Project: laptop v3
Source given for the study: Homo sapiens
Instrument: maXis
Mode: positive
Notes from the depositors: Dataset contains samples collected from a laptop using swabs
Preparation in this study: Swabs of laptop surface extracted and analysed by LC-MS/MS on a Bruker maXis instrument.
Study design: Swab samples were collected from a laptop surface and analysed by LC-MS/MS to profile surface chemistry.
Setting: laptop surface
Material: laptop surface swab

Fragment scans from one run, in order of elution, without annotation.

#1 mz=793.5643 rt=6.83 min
mz,intensity
109.0663,66
112.0768,73
163.0483,57
163.1474,63
165.0911,91
196.0899,55
209.0764,95
228.0904,55
250.2013,55
267.1260,60
287.1808,60
328.2635,69
347.3062,70
358.3846,58
363.2108,72
389.2389,57
429.2570,63
429.2966,97
430.2656,74
433.1581,165
433.2975,83
435.3275,60
436.2999,75
437.2981,94
437.3047,175
463.3328,66
516.2601,62
584.1165,58
693.9720,58
713.4842,62
733.4770,63
754.2866,58
758.5196,56
789.5028,77
791.4855,75
793.5656,999

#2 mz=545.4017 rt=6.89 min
mz,intensity
105.0743,56
121.0931,53
127.1114,51
129.1553,50
133.0669,63
157.1037,56
171.1423,55
173.1408,58
178.0736,65
187.1093,56
220.0895,64
233.0697,55
233.1175,58
247.1248,52
252.2053,52
261.1844,56
267.0613,63
291.1272,63
320.1934,52
320.2396,52
320.6810,57
329.1940,53
333.2495,87
334.2972,51
335.2577,61
336.3400,53
379.1485,58
387.2411,62
431.2582,51
433.2840,53
444.2091,53
459.3526,59
476.3934,59
481.8167,56
543.3718,110
545.4011,999

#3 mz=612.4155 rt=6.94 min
mz,intensity
72.0838,42
105.0737,62
115.0563,44
125.0549,41
129.0151,48
133.0646,52
141.0794,43
176.1205,40
189.0564,49
195.0944,39
198.0456,43
247.1684,39
303.1890,40
307.2745,41
317.1789,93
318.1801,43
319.1879,61
337.1001,53
351.2418,43
357.2049,58
365.2004,44
387.2838,42
408.2458,49
417.0394,51
437.2890,41
458.7686,53
463.2971,50
464.2893,62
537.3407,43
582.8871,43
609.3610,85
609.4292,111
609.9004,40
610.2000,49
610.3615,126
612.4115,999

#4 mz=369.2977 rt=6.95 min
mz,intensity
95.0830,48
105.0681,41
108.0899,40
111.0506,64
111.0665,55
133.1035,37
166.0352,58
168.9923,37
171.1082,34
175.1138,35
185.1341,60
194.0291,53
204.7572,27
212.1613,51
215.1347,39
220.1983,33
226.1215,36
231.0157,35
269.7878,33
279.1568,27
281.1638,35
282.1717,26
284.1626,32
308.1010,34
334.2786,25
335.6506,27
343.2231,26
349.2097,40
354.8471,52
367.2017,25
369.2979,999

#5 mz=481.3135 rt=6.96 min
mz,intensity
97.0887,100
107.0813,91
111.0476,75
127.0799,84
147.1158,80
175.1480,103
179.0725,89
181.1173,84
187.1091,87
190.1268,93
191.9435,100
203.1103,82
226.1753,102
231.0490,89
259.1555,75
275.2732,82
296.0160,75
305.2142,78
315.1602,89
318.7499,100
328.2382,75
333.1633,78
344.2960,75
396.3642,94
407.3380,94
415.0274,84
415.3434,78
420.3349,80
437.3243,78
439.2935,85
443.3504,119
444.3555,78
478.3217,96
479.2877,85
479.3551,142
481.3129,999

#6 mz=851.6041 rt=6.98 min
mz,intensity
107.0483,28
142.9513,34
147.0771,33
148.1304,31
178.0599,28
193.1271,31
211.0562,29
215.1754,27
217.1547,29
221.1345,28
226.9443,33
227.7449,27
248.7493,27
253.3144,28
271.1284,27
273.0078,28
275.9696,27
300.1286,31
321.2147,33
326.1730,31
369.3051,41
371.2516,27
407.2333,33
411.2480,27
445.2985,27
499.3065,46
577.3735,28
591.3180,28
591.3519,28
733.4869,33
779.5338,34
780.4370,28
834.5458,34
847.5251,37
849.5118,33
851.6036,999

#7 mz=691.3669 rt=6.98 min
mz,intensity
142.9385,149
155.0959,61
161.0938,58
164.0679,58
189.1217,66
201.1001,58
215.1871,63
219.0636,58
239.0948,75
247.1323,57
265.1068,57
281.0435,62
317.1753,58
327.2012,58
335.2011,59
385.2471,60
411.1270,61
419.2101,56
421.2524,91
435.2722,66
473.2898,59
547.3193,63
571.4238,267
572.4189,70
611.4053,61
612.4164,95
629.3867,58
629.5564,65
653.4214,61
671.4329,72
680.4233,58
687.4647,71
688.3969,61
688.4500,59
689.4326,127
691.3645,999

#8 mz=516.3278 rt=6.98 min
mz,intensity
83.0345,95
133.0667,116
137.0343,109
151.0391,109
151.1051,114
175.1160,101
184.8932,97
193.9625,93
205.0445,93
217.1576,105
218.1316,99
247.1711,93
265.1437,97
283.1945,99
284.2596,105
304.7348,95
307.2183,111
313.2166,107
371.2447,107
379.2832,99
397.2684,97
398.4093,101
439.3030,114
442.4831,114
455.3203,151
460.7335,116
461.6559,136
472.2867,101
477.5128,99
496.3583,97
499.3371,116
513.2728,118
513.3525,359
514.1968,103
514.3601,349
516.3269,999

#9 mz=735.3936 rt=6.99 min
mz,intensity
119.0858,57
163.1523,50
177.0081,53
192.1831,61
203.0335,52
221.0961,54
227.0941,51
227.1361,56
237.0730,51
242.0799,56
248.8873,53
261.0892,53
284.1691,56
293.0910,56
330.2332,52
337.1785,55
339.2264,54
354.1018,72
389.2816,50
393.2307,51
405.2534,51
420.2449,56
445.2775,60
475.2255,50
495.4018,57
502.2903,50
556.4720,79
563.3640,52
615.4439,179
616.4497,65
675.4683,57
676.4406,51
690.4816,52
732.4882,54
733.4835,139
735.3947,999

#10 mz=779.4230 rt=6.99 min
mz,intensity
67.9067,113
112.9288,146
127.1134,99
133.1011,101
149.0976,97
167.0847,111
173.0959,99
179.1069,99
184.0712,159
188.1167,119
192.1225,97
239.1527,107
255.0518,99
275.1476,124
289.0978,138
309.2327,97
311.1519,97
334.1838,97
397.2868,105
423.3691,109
434.2834,99
441.2375,103
451.2517,113
456.3391,119
464.6944,107
469.2364,107
513.3494,140
565.5230,99
659.4631,309
660.4802,243
674.9258,113
776.3557,109
776.4998,175
777.4812,204
777.5730,119
779.4188,999

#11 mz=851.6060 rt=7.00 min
mz,intensity
105.0706,18
125.0924,19
136.0722,18
139.8371,18
151.0757,25
153.0890,25
183.0564,19
303.1729,23
339.1419,19
347.2240,20
387.2634,20
391.2455,20
401.2241,20
405.2965,18
405.3572,22
411.3001,19
438.3390,22
467.2950,18
479.3871,19
491.2661,20
501.3549,28
505.3384,19
533.4006,19
542.3154,18
543.2837,19
551.8267,20
575.3107,24
643.1901,20
664.0946,20
717.4988,19
777.5136,19
816.5046,19
820.0142,21
849.5783,34
849.6174,23
851.6022,999

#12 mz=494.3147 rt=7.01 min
mz,intensity
111.1120,104
129.9335,124
131.0859,126
139.1490,100
162.1403,104
169.0512,158
193.1141,100
198.2003,108
207.0882,102
210.1153,95
214.1672,112
217.0828,93
261.1725,108
263.1688,114
290.0112,95
309.2767,93
327.2263,93
327.2877,211
358.1920,116
381.2758,203
382.2826,169
393.3092,110
395.2914,95
398.2304,97
411.2074,95
417.0466,102
421.3092,93
435.1806,112
439.3054,132
457.3036,108
463.3087,136
479.3553,152
491.3239,106
491.3350,110
492.3413,219
494.3151,999

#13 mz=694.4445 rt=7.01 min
mz,intensity
89.0880,128
115.9707,146
120.0948,121
137.1017,133
169.1963,136
245.1150,123
263.1333,123
265.1123,126
326.2233,133
335.2386,133
349.1906,216
351.2312,161
365.1345,254
367.1059,118
373.2695,126
385.3210,148
394.4458,133
411.2356,131
463.2163,148
470.3610,123
475.2772,118
508.3468,118
508.3781,126
532.4581,123
532.8271,138
540.3306,131
579.3577,121
607.0981,141
631.4783,123
647.4182,133
667.3475,136
691.3679,606
691.4486,403
692.3737,297
692.4655,355
694.4479,999

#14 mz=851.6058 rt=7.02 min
mz,intensity
101.0608,26
125.1079,28
135.1204,33
182.1668,27
194.1118,28
217.1280,25
221.1490,27
241.1492,24
258.0709,26
260.1194,26
268.1436,24
279.1506,43
304.1237,32
313.2103,27
314.2328,25
342.1880,30
359.1747,50
374.7344,33
413.1893,26
424.3224,25
439.2092,25
443.2609,24
448.2737,42
451.1983,26
454.2891,32
507.3124,26
533.7452,25
617.1143,26
621.4144,39
750.8807,28
822.8120,27
835.5121,30
847.5478,37
849.4776,34
849.5609,44
851.6055,999

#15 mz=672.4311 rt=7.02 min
mz,intensity
113.0195,62
153.0864,58
167.1076,57
183.1020,52
185.1012,66
198.1498,57
205.1525,58
215.1459,58
215.1926,70
217.1163,83
235.1104,65
261.1981,60
271.1542,94
277.1530,61
332.1909,57
337.2365,78
345.2294,53
347.2645,53
363.1377,51
365.1211,64
389.2615,60
391.1469,53
417.2129,55
422.0358,56
431.1451,53
467.1833,53
501.3853,56
556.2776,52
596.0072,56
614.3630,54
654.4120,55
669.3519,67
669.4284,128
669.5834,56
670.4421,112
672.4315,999

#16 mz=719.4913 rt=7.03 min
mz,intensity
95.0459,37
107.0872,92
131.0760,38
141.0955,38
164.1161,39
187.1495,37
189.1267,49
193.1157,44
203.1012,39
212.2188,38
253.1622,39
269.0300,40
277.0935,44
285.0846,45
291.1944,39
301.2281,41
333.1663,46
338.2268,52
353.2262,38
384.3416,39
403.1859,38
412.2319,48
429.2726,38
431.4177,46
447.2975,39
449.2510,57
463.2496,46
464.3337,45
471.3876,39
656.4501,39
681.5121,40
712.5744,42
715.6831,39
716.4991,45
717.4852,89
719.4886,999

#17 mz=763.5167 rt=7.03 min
mz,intensity
123.0799,96
131.0806,92
147.0793,98
153.1332,103
177.1534,90
191.1807,113
207.1024,96
216.9259,222
225.0816,100
278.1073,100
296.1217,96
348.1507,100
350.2800,94
365.1352,115
368.3449,100
373.2308,96
384.2481,123
417.2150,105
429.2644,94
438.3553,92
464.3252,103
467.2821,105
485.3253,131
497.3239,92
565.3094,107
578.3737,105
579.3764,94
697.4503,125
714.9013,131
717.5073,117
718.5157,96
733.4213,92
760.4878,119
760.5291,123
761.5149,291
763.5134,999

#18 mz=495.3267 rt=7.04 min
mz,intensity
105.0694,401
111.9040,430
119.0944,467
123.0414,915
129.0441,392
135.1181,373
139.9217,495
159.0658,364
161.0254,430
165.0907,420
167.0639,448
169.1186,598
172.9518,570
175.0713,486
176.1174,448
209.1217,467
217.1251,373
286.8433,635
305.2865,373
307.1552,411
309.1868,373
314.2141,401
318.2133,420
320.2314,364
338.2561,373
345.1999,383
355.2173,411
357.1966,430
369.3379,420
381.2710,588
399.2983,373
464.3221,504
492.3449,383
493.3310,504
493.4114,495
495.3271,999

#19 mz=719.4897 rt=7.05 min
mz,intensity
109.0637,55
121.0688,57
152.1949,63
173.0972,63
181.0496,62
181.0802,61
195.0942,61
207.1457,70
213.0949,64
240.8841,77
243.1207,77
261.1071,62
267.1211,58
273.1229,63
294.2156,96
307.1475,89
309.1908,55
329.2043,56
349.1635,56
365.1339,62
385.1419,61
399.2024,70
417.2705,61
418.2134,61
431.2684,57
463.2542,86
464.2660,65
477.1133,63
619.4244,67
650.4156,90
656.3902,60
716.4216,75
717.3416,62
717.4605,106
717.4792,95
719.4925,999

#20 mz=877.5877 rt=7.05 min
mz,intensity
120.9693,38
137.0972,41
138.1750,38
145.1015,39
149.1317,39
161.1040,69
161.1342,36
165.0896,48
171.0535,41
181.0898,40
203.2093,41
267.1736,35
268.1929,36
284.2162,37
297.1322,40
314.2147,51
333.2213,41
338.7323,50
341.1230,50
349.2579,35
351.7596,35
352.1439,35
368.3189,46
406.1908,42
415.2298,45
421.2566,37
459.3006,35
517.3266,44
545.3813,35
628.9132,35
662.4565,37
874.5471,36
874.5876,44
875.5258,42
875.5917,47
877.5828,999

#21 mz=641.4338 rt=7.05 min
mz,intensity
107.0072,29
155.0687,32
168.1093,35
184.0803,31
188.8812,31
189.1026,36
205.1500,29
220.1333,33
225.1059,31
238.1114,29
238.1605,37
283.2448,31
301.1458,33
301.9504,32
351.2245,36
363.1622,32
367.2740,33
417.2217,32
438.7683,32
443.4668,32
453.2943,32
453.3087,31
499.8023,32
508.8092,31
527.5119,35
560.3523,32
606.8818,32
626.4490,57
637.8362,33
638.3918,65
638.4379,37
639.4157,126
639.4312,80
639.4496,89
639.9048,35
641.4330,999

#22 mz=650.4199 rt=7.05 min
mz,intensity
119.0859,72
154.0897,74
161.0997,65
179.1869,72
184.0739,66
197.0795,60
207.1028,60
208.0740,62
209.1182,71
211.0928,94
236.1578,56
253.8053,56
283.2621,254
307.1454,69
312.1700,62
312.2087,66
313.2119,65
319.2257,80
337.1067,134
351.2228,57
365.1658,60
371.2709,58
387.2365,57
389.2425,64
411.1957,58
481.3293,74
495.1896,65
516.3591,58
535.3737,62
625.3029,64
631.3841,75
647.3752,103
647.4468,356
648.4605,104
648.7828,81
650.4193,999

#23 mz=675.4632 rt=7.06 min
mz,intensity
66.0434,30
109.0637,35
146.0997,31
147.1205,41
163.1599,37
176.0359,33
189.1218,31
228.1833,35
232.1898,41
234.0661,37
242.1948,32
249.1053,41
270.1569,30
305.1447,35
313.0631,30
323.1601,33
333.2794,31
350.1764,31
352.1737,31
361.2094,40
363.2152,31
387.9215,31
404.2974,33
419.2200,72
509.3566,34
593.9517,37
596.8727,37
608.4077,35
628.8833,41
641.9342,83
642.4329,31
671.9692,37
672.4144,40
672.4508,65
672.9438,33
675.4653,999

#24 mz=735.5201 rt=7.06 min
mz,intensity
95.0849,93
104.9091,93
121.1082,89
123.0769,94
175.1505,100
184.0803,112
186.0578,85
190.0911,93
191.1893,84
209.0734,89
211.0707,85
211.1154,93
219.1313,109
233.0884,96
235.0925,89
249.2954,91
254.1317,93
257.0884,89
275.2005,96
275.2269,102
276.1316,89
277.1039,91
289.1046,134
313.2120,130
319.1421,84
325.1594,89
387.3460,98
392.2574,87
419.2388,89
421.2767,153
453.3495,85
457.1935,82
493.3284,84
579.3057,89
733.4949,125
735.5179,999

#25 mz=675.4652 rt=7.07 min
mz,intensity
109.0699,49
139.0858,51
143.1202,50
147.1278,61
184.0696,57
190.0911,53
196.0592,52
200.1060,51
215.0793,50
223.1084,65
233.1136,56
242.1667,52
246.1251,54
278.2372,50
339.3145,57
362.1739,50
375.2087,49
389.2151,58
395.1901,66
401.2182,77
419.2170,102
449.2435,57
449.3488,59
473.3616,79
511.3827,49
524.4291,52
541.3487,50
606.4033,85
641.4385,118
641.9300,82
642.9237,79
643.2969,50
672.4283,107
672.9129,52
673.4818,137
675.4644,999

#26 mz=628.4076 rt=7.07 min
mz,intensity
104.8969,81
123.1201,71
135.0745,71
139.8561,95
155.1430,93
157.1084,86
181.1166,74
186.1226,84
191.1793,77
215.1455,70
233.1717,115
235.1505,71
244.1481,77
245.1309,70
266.1518,71
267.2754,74
291.2115,78
327.1115,80
335.2201,117
359.2155,89
373.2377,111
413.3720,74
421.3435,71
434.0535,71
435.3037,84
437.2286,74
445.2694,132
467.7388,78
483.3098,84
506.3319,89
613.3251,71
625.2999,85
625.4081,126
625.4594,137
626.4113,145
628.4059,999

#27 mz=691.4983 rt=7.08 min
mz,intensity
66.0838,54
84.0342,56
123.0835,46
127.0776,44
172.0563,45
181.1059,45
207.1496,58
215.1201,51
219.2090,49
226.7468,56
261.1536,50
266.2556,50
278.2305,50
293.1459,45
311.2994,44
347.2281,46
364.1558,46
378.6756,49
409.2143,47
429.1911,47
435.2931,48
437.2369,46
445.2903,61
539.2687,44
558.7249,45
570.5707,49
577.6844,49
599.2119,45
623.4447,49
625.4274,54
627.4828,45
649.6116,47
688.4470,146
689.4616,77
689.4994,112
691.4908,999

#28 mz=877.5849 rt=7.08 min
mz,intensity
48.9038,172
101.0550,161
109.1020,178
110.0127,181
128.0726,152
141.0651,143
157.0934,161
161.0712,152
184.0237,178
191.1536,172
233.0845,155
268.1181,181
284.0385,187
296.0706,143
303.2234,181
331.1555,146
334.1549,143
347.1762,190
390.2751,143
393.1875,172
401.2963,161
453.3199,146
460.3198,161
481.3140,158
507.2719,152
510.3625,184
513.3407,149
535.3646,181
549.3684,146
636.4509,146
719.7492,175
763.5220,166
874.6386,202
875.5798,158
875.6758,181
877.5809,999

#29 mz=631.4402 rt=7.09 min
mz,intensity
95.0892,47
139.1118,43
149.0639,39
155.0788,37
175.1297,39
229.1438,41
236.1672,37
262.1252,40
267.1197,43
273.1701,77
275.1580,44
295.1991,39
297.2267,39
301.3601,42
310.2480,40
313.2781,40
335.1301,39
353.2310,41
354.2430,43
375.1986,87
389.2570,39
391.2975,40
447.2910,39
447.3302,48
448.3061,44
459.2713,59
502.2866,40
503.3523,39
505.3371,39
528.7692,38
574.9734,43
589.3438,45
621.4035,60
628.4012,62
629.4433,152
631.4442,999

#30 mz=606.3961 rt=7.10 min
mz,intensity
121.1023,72
129.9927,73
133.0852,79
151.0760,63
172.1113,62
178.9156,73
195.0940,61
209.1196,64
235.2086,67
241.1993,63
251.1232,61
275.0722,89
281.0940,71
283.1447,66
283.2656,100
293.2276,66
317.1687,62
318.1717,71
321.1190,63
335.2029,72
349.1580,95
365.2574,62
369.1899,61
369.2416,81
391.2818,80
399.2558,62
399.7208,75
495.4335,62
543.3983,81
567.3662,82
595.2854,66
603.2789,67
603.4302,523
604.4473,243
604.8918,90
606.3945,999

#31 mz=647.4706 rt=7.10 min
mz,intensity
55.0044,63
104.1245,60
122.0643,47
123.0969,49
124.1114,46
131.0764,50
145.1114,57
158.9684,52
171.1110,47
234.1516,46
257.1154,45
265.1182,54
267.0807,50
267.1554,48
273.0805,47
301.2083,44
322.6745,46
331.2065,45
335.2539,46
336.1757,46
343.2160,44
349.1914,50
399.2181,49
421.2857,54
423.3289,51
500.3765,51
522.1507,50
540.3688,48
561.9545,46
640.1391,54
644.6044,60
644.9023,50
645.4269,64
645.4406,90
645.4601,147
647.4708,999

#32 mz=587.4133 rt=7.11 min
mz,intensity
64.0898,27
95.0501,29
122.1017,39
126.0889,32
135.0377,32
141.0891,30
173.0806,29
202.0915,30
211.0335,28
213.1094,28
227.1875,31
230.1644,29
231.2125,29
243.1055,32
247.0809,34
279.2302,42
307.1527,30
317.1739,70
325.3054,30
375.2824,29
376.2384,29
421.2702,29
438.2818,33
461.3407,39
468.3284,33
482.2793,29
497.3876,37
528.4494,31
573.3621,34
573.6679,35
584.3836,129
584.8810,131
585.3812,139
585.8801,57
587.4110,999

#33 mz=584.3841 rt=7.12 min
mz,intensity
123.1146,50
169.0468,69
177.1301,59
178.1187,59
183.1806,51
186.1368,50
215.1379,52
238.1486,50
240.2615,63
249.1243,69
252.0474,69
267.1490,53
283.2536,58
295.2344,51
307.1579,51
313.2733,102
317.1845,87
327.2546,53
329.1435,54
397.2599,53
415.2750,57
435.7834,50
439.7818,53
441.3177,53
514.9421,65
515.3663,53
518.3410,54
520.3666,51
552.2581,60
552.8563,57
569.4121,66
581.3918,127
581.4603,69
581.7021,62
582.3840,116
584.3798,999

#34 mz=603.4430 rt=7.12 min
mz,intensity
123.0440,33
130.0789,30
141.0535,30
143.1047,32
145.1185,30
148.0315,33
213.0111,30
216.8592,41
256.1300,37
293.2089,31
305.2841,32
309.2049,32
310.1326,45
311.3139,33
325.1476,33
341.3142,30
351.1488,34
363.2651,30
367.1259,34
393.2235,30
393.2827,34
405.2702,30
412.3827,34
453.3247,37
467.3826,31
506.3773,35
514.5090,34
535.3412,49
536.3427,42
542.3678,32
551.4172,35
554.1335,34
565.4248,37
601.2881,46
601.4292,47
603.4432,999

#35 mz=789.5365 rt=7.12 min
mz,intensity
173.0903,72
184.0765,70
189.7926,72
191.0606,91
194.1128,67
231.1197,73
240.1290,75
269.1549,76
279.0342,67
283.2687,76
285.2131,75
305.1461,78
309.1529,84
310.2832,78
331.2066,72
335.1630,67
347.2212,75
366.1512,90
395.1423,76
401.2371,69
413.2918,72
477.3115,84
479.1750,79
589.3486,109
679.1285,69
711.5132,88
769.0608,70
785.5519,348
785.8662,75
786.0551,613
786.4874,75
786.5576,197
787.0487,155
787.5308,155
787.5873,76
789.5339,999

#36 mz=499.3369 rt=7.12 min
mz,intensity
56.0655,115
91.0452,144
119.0845,278
121.0646,184
122.0402,138
144.0351,141
158.0997,144
163.1441,129
175.0719,141
175.1482,129
189.1671,112
190.1764,129
191.1759,118
192.1201,158
193.9020,123
205.0279,109
215.2050,132
219.7532,112
227.1275,109
231.1490,155
233.0849,121
233.1851,109
259.1595,118
263.1580,138
288.1997,112
315.1923,121
317.2043,152
343.2346,109
348.0962,144
359.2173,126
434.0127,112
440.3074,126
461.2894,115
465.3437,192
483.7784,123
497.3571,999

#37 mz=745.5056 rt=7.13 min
mz,intensity
95.0831,35
109.0992,39
121.1050,39
155.0753,40
157.1011,35
163.0738,35
164.0782,37
176.1919,35
184.0745,70
200.9539,35
211.0017,35
249.1514,37
256.8975,35
291.1577,47
301.2041,35
309.1473,45
322.2533,44
323.1105,54
363.2954,36
365.1399,35
385.0176,36
385.1893,37
392.1911,44
432.3159,38
437.2417,41
445.3078,44
456.2168,36
463.2482,54
463.2816,52
562.8885,38
675.4232,36
727.5172,38
728.5957,36
743.5083,69
743.9951,39
745.5068,999

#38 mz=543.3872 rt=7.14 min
mz,intensity
108.0815,39
121.0972,36
135.1169,58
136.9855,38
147.0771,30
147.1085,29
149.0928,29
149.1317,28
168.0912,29
170.1108,32
173.1012,34
205.1898,28
227.0253,28
259.2034,28
265.1696,33
273.1820,29
274.7751,32
279.1866,32
289.1553,35
313.2707,32
327.1977,32
328.1407,36
340.1721,28
349.1872,38
359.2092,31
393.8856,30
399.3212,29
489.3657,30
495.9553,34
527.3911,54
529.6835,30
540.3469,31
540.8533,64
541.3589,86
541.4143,31
543.3888,999

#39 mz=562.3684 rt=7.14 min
mz,intensity
108.0567,30
121.1060,32
145.0799,37
161.1014,32
179.0963,38
190.0444,33
193.1713,35
219.1372,29
229.1287,30
233.1139,66
245.1526,60
249.1352,31
251.1241,34
252.1354,31
253.7388,31
262.1603,30
265.1502,33
267.1568,36
285.1119,30
306.1945,31
335.1774,31
344.8901,40
347.2594,42
359.2312,50
396.4550,30
442.0442,32
461.1733,30
491.3296,30
497.2360,33
512.8046,30
518.3718,30
523.4140,34
559.4161,999
560.4208,439
560.6456,30
562.3679,811

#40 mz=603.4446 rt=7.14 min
mz,intensity
74.0110,83
106.0446,82
109.0639,69
119.0794,70
121.0710,69
146.0684,66
152.0845,74
152.1066,79
159.1262,73
172.1137,73
174.1335,69
185.1376,82
203.0251,77
219.1383,90
222.1500,67
228.1381,129
246.1452,204
272.1805,82
274.1523,98
281.2545,69
307.2034,126
318.8669,80
325.1937,73
347.0835,69
365.1413,96
366.2153,107
377.2104,69
379.2949,74
391.2734,126
448.3166,69
490.2354,86
535.3259,70
542.3477,132
600.3610,80
601.4224,178
603.4420,999
